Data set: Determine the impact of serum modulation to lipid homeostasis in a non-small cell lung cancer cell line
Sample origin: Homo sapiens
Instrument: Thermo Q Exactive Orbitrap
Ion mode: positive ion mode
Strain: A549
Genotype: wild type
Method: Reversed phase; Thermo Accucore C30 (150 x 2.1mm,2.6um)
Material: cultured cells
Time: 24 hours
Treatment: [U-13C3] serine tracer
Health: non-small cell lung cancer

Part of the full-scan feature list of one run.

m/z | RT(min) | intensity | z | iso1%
261.087 | 0.11 | 1.1e5 | - | -
267.171 | 0.13 | 8.2e4 | - | -
239.106 | 0.27 | 5.9e5 | - | -
645.272 | 0.93 | 2.4e5 | 1 | 26
519.241 | 0.93 | 1.2e5 | - | -
389.251 | 0.93 | 9.8e4 | - | -
818.428 | 1.66 | 9.0e4 | - | -
712.337 | 1.66 | 8.5e4 | 1 | 34
597.331 | 1.67 | 1.1e5 | 1 | 20
622.306 | 1.68 | 4.9e5 | 1 | 28
420.222 | 1.68 | 1.7e5 | 1 | 17
420.258 | 1.68 | 9.7e4 | - | -
334.222 | 1.68 | 9.1e4 | - | -
348.201 | 1.69 | 5.5e5 | 1 | 14
362.217 | 1.69 | 1.7e5 | 1 | 15
266.159 | 1.69 | 1.3e5 | - | -
364.232 | 1.69 | 9.9e4 | - | -
390.248 | 1.69 | 9.1e4 | - | -
404.264 | 1.69 | 8.3e4 | 1 | 25
303.143 | 1.70 | 1.9e5 | - | -
283.069 | 1.70 | 1.2e5 | - | -
350.217 | 1.70 | 1.2e5 | - | -
408.258 | 1.70 | 9.7e4 | - | -
406.243 | 1.70 | 9.0e4 | - | -
448.290 | 1.70 | 7.7e4 | - | -
464.285 | 1.70 | 7.7e4 | - | -
440.321 | 1.71 | 2.9e5 | 1 | 18
442.337 | 1.73 | 3.7e5 | - | -
498.363 | 1.73 | 3.0e5 | 1 | 23
500.379 | 1.74 | 5.5e5 | 1 | 23
556.406 | 1.74 | 2.9e5 | 1 | 27
484.348 | 1.75 | 1.4e5 | - | -
399.250 | 1.76 | 8.6e4 | - | -
614.447 | 1.77 | 2.4e5 | 1 | 31
299.061 | 1.77 | 8.5e4 | - | -
371.101 | 1.78 | 1.4e5 | - | -
672.488 | 1.80 | 1.8e5 | 1 | 36
528.374 | 1.80 | 1.4e5 | - | -
594.160 | 1.80 | 1.1e5 | 1 | 29
470.368 | 1.80 | 1.0e5 | - | -
